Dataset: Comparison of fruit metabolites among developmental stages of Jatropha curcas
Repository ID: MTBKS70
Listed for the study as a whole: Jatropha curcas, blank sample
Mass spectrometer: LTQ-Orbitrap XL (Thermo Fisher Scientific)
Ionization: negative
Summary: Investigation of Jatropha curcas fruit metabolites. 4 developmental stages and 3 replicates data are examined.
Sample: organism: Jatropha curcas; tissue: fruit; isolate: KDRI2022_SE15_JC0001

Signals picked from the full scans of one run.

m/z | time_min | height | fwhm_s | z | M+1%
641.052 | 19.93 | 3.1e5 | 9 | 2 | 56
1283.111 | 19.93 | 2.3e5 | 15 | 1 | 70
633.145 | 19.93 | 1.7e5 | 9 | - | -
1157.298 | 19.93 | 1.6e5 | 8 | 1 | 55
1119.079 | 19.96 | 1.1e6 | 11 | 1 | 48
593.150 | 19.96 | 6.0e5 | 9 | 1 | 28
325.093 | 19.96 | 5.5e5 | 9 | 1 | 11
787.099 | 19.96 | 4.3e5 | 11 | - | -
1167.282 | 19.96 | 2.8e5 | 8 | 1 | 63
865.197 | 19.98 | 6.6e5 | 16 | 1 | 53
495.114 | 19.98 | 5.0e5 | 16 | 1 | 19
899.224 | 19.98 | 3.0e5 | 11 | 1 | 47
315.072 | 19.98 | 2.9e5 | 9 | - | -
557.038 | 19.98 | 2.0e5 | 8 | 2 | 53
1053.250 | 19.98 | 1.7e5 | 8 | 1 | 46
387.166 | 19.98 | 1.5e5 | 7 | - | -
357.214 | 19.98 | 1.4e5 | 9 | - | -
559.036 | 20.01 | 3.3e5 | 20 | 2 | 61
1203.303 | 20.01 | 3.0e5 | 9 | 1 | 62
911.203 | 20.01 | 2.3e5 | 8 | 1 | 49
669.077 | 20.01 | 2.1e5 | 18 | 1 | 33
167.035 | 20.01 | 2.0e5 | 18 | - | -
575.210 | 20.01 | 2.0e5 | 11 | - | -
639.112 | 20.01 | 1.6e5 | 8 | - | -
823.193 | 20.01 | 1.6e5 | 6 | - | -
289.071 | 20.03 | 1.0e6 | 8 | 1 | 12
329.066 | 20.03 | 3.3e5 | 18 | 1 | 19
1089.272 | 20.03 | 2.8e5 | 8 | 1 | 46
879.117 | 20.03 | 2.5e5 | 8 | 2 | 86
617.114 | 20.03 | 2.2e5 | 10 | 1 | 36
1279.319 | 20.03 | 2.1e5 | 6 | - | -
485.085 | 20.03 | 1.8e5 | 18 | 1 | 26
638.046 | 20.03 | 1.7e5 | 12 | 2 | 62
337.150 | 20.03 | 1.6e5 | 9 | - | -
886.125 | 20.03 | 1.5e5 | 8 | 2 | 85
335.077 | 20.06 | 1.2e6 | 10 | 1 | 15
798.217 | 20.06 | 3.4e5 | 20 | - | -
988.264 | 20.06 | 2.8e5 | 8 | 1 | 43
974.249 | 20.06 | 2.6e5 | 8 | 1 | 39
475.145 | 20.06 | 2.5e5 | 10 | - | -
1001.110 | 20.06 | 2.4e5 | 13 | 1 | 55
1265.304 | 20.06 | 2.4e5 | 7 | - | -
675.132 | 20.06 | 2.3e5 | 10 | - | -
638.180 | 20.06 | 2.0e5 | 10 | - | -
1075.255 | 20.06 | 2.0e5 | 7 | 1 | 58
355.103 | 20.06 | 1.9e5 | 8 | - | -
929.235 | 20.06 | 1.7e5 | 7 | - | -
958.128 | 20.06 | 1.6e5 | 8 | 2 | 78
1277.100 | 20.06 | 1.4e5 | 8 | 1 | 55
965.637 | 20.06 | 1.4e5 | 7 | - | -
1153.260 | 20.09 | 4.8e5 | 12 | 1 | 54
576.126 | 20.09 | 4.6e5 | 12 | 2 | 70
797.111 | 20.09 | 3.0e5 | 7 | - | -
788.105 | 20.09 | 2.3e5 | 15 | 2 | 61
661.116 | 20.09 | 1.6e5 | 8 | - | -
797.614 | 20.09 | 1.3e5 | 10 | - | -
385.113 | 20.12 | 2.7e5 | 9 | - | -
1163.068 | 20.12 | 2.6e5 | 10 | 1 | 70
379.160 | 20.12 | 2.2e5 | 14 | - | -
668.057 | 20.12 | 1.9e5 | 9 | - | -
466.027 | 20.15 | 1.1e6 | 25 | 2 | 47
484.038 | 20.15 | 8.4e5 | 12 | 2 | 47
987.094 | 20.15 | 5.1e5 | 19 | 1 | 44
641.051 | 20.15 | 3.7e5 | 9 | 2 | 64
969.585 | 20.15 | 1.5e5 | 12 | - | -
534.212 | 20.18 | 6.4e5 | 11 | 1 | 19
539.212 | 20.18 | 6.1e5 | 7 | 1 | 24
801.078 | 20.18 | 5.3e5 | 14 | 1 | 34
425.072 | 20.18 | 3.8e5 | 9 | - | -
351.129 | 20.18 | 3.4e5 | 7 | - | -
864.189 | 20.18 | 3.2e5 | 9 | 2 | 72
568.071 | 20.18 | 3.0e5 | 26 | 1 | 26
697.211 | 20.18 | 2.5e5 | 25 | 1 | 36
585.218 | 20.18 | 2.1e5 | 7 | - | -
960.078 | 20.18 | 2.0e5 | 11 | 1 | 44
165.019 | 20.18 | 1.8e5 | 9 | - | -
1005.060 | 20.18 | 1.8e5 | 12 | 1 | 51
1053.086 | 20.18 | 1.5e5 | 12 | 2 | 106
933.061 | 20.21 | 8.3e5 | 21 | 1 | 50
1137.089 | 20.21 | 8.1e5 | 13 | 1 | 47
207.060 | 20.21 | 4.9e5 | 28 | - | -
394.107 | 20.21 | 4.9e5 | 31 | - | -
568.041 | 20.21 | 4.0e5 | 11 | 2 | 48
720.158 | 20.21 | 3.7e5 | 19 | - | -
1136.078 | 20.21 | 2.4e5 | 5 | - | -
777.086 | 20.21 | 1.4e5 | 14 | 2 | 70
567.033 | 20.21 | 1.3e5 | 11 | 2 | 41
1318.191 | 20.21 | 1.3e5 | 14 | 1 | 60
789.115 | 20.24 | 9.5e5 | 9 | 2 | 60
873.117 | 20.24 | 2.9e5 | 7 | 2 | 67
780.109 | 20.27 | 5.9e5 | 9 | 2 | 73
958.254 | 20.27 | 5.2e5 | 11 | 1 | 49
645.122 | 20.27 | 4.3e5 | 9 | 1 | 27
1219.298 | 20.27 | 3.5e5 | 7 | 1 | 59
829.114 | 20.27 | 2.9e5 | 9 | 1 | 54
1172.695 | 20.27 | 1.7e5 | 7 | - | -
1163.189 | 20.27 | 1.7e5 | 9 | - | -
621.202 | 20.27 | 1.5e5 | 7 | - | -
871.119 | 20.27 | 1.4e5 | 7 | 2 | 86
1343.657 | 20.27 | 1.4e5 | 9 | - | -
1085.688 | 20.27 | 1.4e5 | 7 | - | -
669.166 | 20.30 | 1.0e6 | 9 | 1 | 33
867.117 | 20.30 | 6.1e5 | 9 | 2 | 96
858.112 | 20.30 | 5.5e5 | 9 | 2 | 84
577.134 | 20.30 | 4.5e5 | 9 | 1 | 32
715.172 | 20.30 | 4.3e5 | 9 | 1 | 38
511.239 | 20.30 | 1.7e5 | 14 | - | -
497.259 | 20.30 | 1.5e5 | 9 | - | -
461.166 | 20.33 | 7.3e5 | 9 | 1 | 19
1047.086 | 20.33 | 3.0e5 | 11 | 2 | 111
735.155 | 20.33 | 2.8e5 | 9 | 1 | 40
580.029 | 20.33 | 2.5e5 | 9 | 2 | 39
300.999 | 20.33 | 1.4e5 | 21 | - | -
1125.591 | 20.36 | 6.2e5 | 7 | 1 | 29
1038.080 | 20.36 | 3.1e5 | 11 | 2 | 96
593.150 | 20.36 | 2.7e5 | 9 | - | -
452.030 | 20.36 | 2.2e5 | 12 | 2 | 42
1116.083 | 20.36 | 2.0e5 | 9 | 2 | 77
673.024 | 20.36 | 1.9e5 | 9 | 2 | 42
672.025 | 20.36 | 1.9e5 | 11 | 2 | 60
169.014 | 20.36 | 1.8e5 | 28 | - | -
736.595 | 20.36 | 1.5e5 | 7 | 2 | 78
534.212 | 20.39 | 6.4e5 | 7 | - | -
617.114 | 20.39 | 5.5e5 | 12 | 1 | 30
861.063 | 20.39 | 4.9e5 | 23 | 1 | 39
815.057 | 20.39 | 3.2e5 | 21 | 1 | 49
337.093 | 20.39 | 3.1e5 | 9 | - | -
797.047 | 20.39 | 2.0e5 | 16 | - | -
527.180 | 20.39 | 1.7e5 | 9 | - | -
1340.133 | 20.39 | 1.5e5 | 7 | 2 | 84
1028.068 | 20.39 | 1.4e5 | 12 | 2 | 81
639.156 | 20.42 | 9.8e5 | 8 | 1 | 30
671.276 | 20.42 | 3.4e5 | 9 | - | -
997.079 | 20.42 | 2.4e5 | 12 | 1 | 37
720.659 | 20.42 | 2.2e5 | 23 | - | -
576.126 | 20.42 | 2.2e5 | 10 | - | -
981.083 | 20.42 | 2.0e5 | 10 | 1 | 43
1114.587 | 20.42 | 1.5e5 | 7 | - | -
433.208 | 20.44 | 7.8e5 | 8 | 1 | 20
1087.256 | 20.44 | 5.1e5 | 7 | 1 | 52
1234.191 | 20.44 | 1.6e5 | 8 | 2 | 125
925.167 | 20.44 | 1.3e5 | 7 | - | -
895.162 | 20.47 | 3.3e5 | 12 | - | -
742.285 | 20.47 | 3.3e5 | 12 | 1 | 34
447.103 | 20.47 | 3.3e5 | 18 | 1 | 22
153.019 | 20.47 | 2.6e5 | 15 | - | -
613.145 | 20.47 | 2.1e5 | 13 | 1 | 32
1458.241 | 20.47 | 2.1e5 | 8 | 2 | 143
865.197 | 20.47 | 1.4e5 | 15 | 1 | 53
1119.242 | 20.50 | 3.5e5 | 10 | 2 | 137
393.176 | 20.50 | 2.9e5 | 8 | - | -
429.153 | 20.50 | 2.1e5 | 10 | - | -
895.147 | 20.50 | 2.0e5 | 8 | - | -
601.119 | 20.50 | 2.0e5 | 10 | - | -
357.061 | 20.52 | 5.1e5 | 15 | 1 | 20
510.088 | 20.52 | 4.1e5 | 13 | 1 | 28
1447.236 | 20.52 | 2.4e5 | 12 | 2 | 130
537.088 | 20.52 | 2.1e5 | 15 | 1 | 27
1316.334 | 20.52 | 1.7e5 | 8 | 2 | 150
1493.323 | 20.52 | 1.7e5 | 7 | - | -
429.082 | 20.52 | 1.5e5 | 15 | 1 | 31
581.114 | 20.52 | 1.4e5 | 13 | 1 | 36
447.082 | 20.55 | 3.9e5 | 12 | - | -
1459.748 | 20.55 | 2.6e5 | 10 | 1 | 43
1460.252 | 20.55 | 2.2e5 | 12 | - | -
1235.197 | 20.55 | 2.2e5 | 13 | 2 | 98
1223.188 | 20.55 | 2.0e5 | 12 | 2 | 123
931.169 | 20.55 | 1.5e5 | 12 | 1 | 57
1244.301 | 20.58 | 3.3e5 | 13 | 1 | 70
999.137 | 20.58 | 2.6e5 | 15 | 2 | 90
1011.148 | 20.58 | 2.4e5 | 8 | 2 | 65
787.600 | 20.58 | 1.7e5 | 7 | - | -
729.145 | 20.61 | 1.1e6 | 8 | 1 | 39
563.049 | 20.61 | 9.2e5 | 10 | 2 | 53
1127.105 | 20.61 | 3.6e5 | 10 | 1 | 60
449.107 | 20.61 | 3.2e5 | 8 | 1 | 27
781.124 | 20.61 | 2.4e5 | 7 | 1 | 35
775.150 | 20.61 | 2.1e5 | 8 | 1 | 44
1177.245 | 20.61 | 1.8e5 | 8 | 1 | 59
333.025 | 20.64 | 5.6e5 | 10 | - | -
565.155 | 20.64 | 4.3e5 | 10 | 1 | 29
385.113 | 20.64 | 1.6e5 | 15 | - | -
862.066 | 20.64 | 1.6e5 | 15 | - | -
577.154 | 20.64 | 1.6e5 | 10 | - | -
551.038 | 20.66 | 1.1e6 | 17 | 2 | 48
965.088 | 20.66 | 4.4e5 | 12 | 1 | 52
875.325 | 20.66 | 4.3e5 | 19 | 1 | 35
568.071 | 20.66 | 3.2e5 | 14 | 1 | 27
1133.095 | 20.66 | 3.2e5 | 14 | - | -
1146.688 | 20.66 | 1.9e5 | 21 | - | -
207.060 | 20.69 | 5.0e5 | 17 | 1 | 8
925.093 | 20.69 | 3.7e5 | 14 | 1 | 48
926.243 | 20.69 | 2.8e5 | 9 | 1 | 51
475.033 | 20.69 | 2.7e5 | 24 | - | -
697.211 | 20.69 | 2.5e5 | 14 | 1 | 45
1025.235 | 20.69 | 2.4e5 | 10 | 1 | 48
639.155 | 20.69 | 2.3e5 | 8 | - | -
703.302 | 20.69 | 2.0e5 | 12 | 1 | 38
1109.095 | 20.69 | 1.9e5 | 19 | 1 | 50
797.103 | 20.69 | 1.9e5 | 9 | - | -
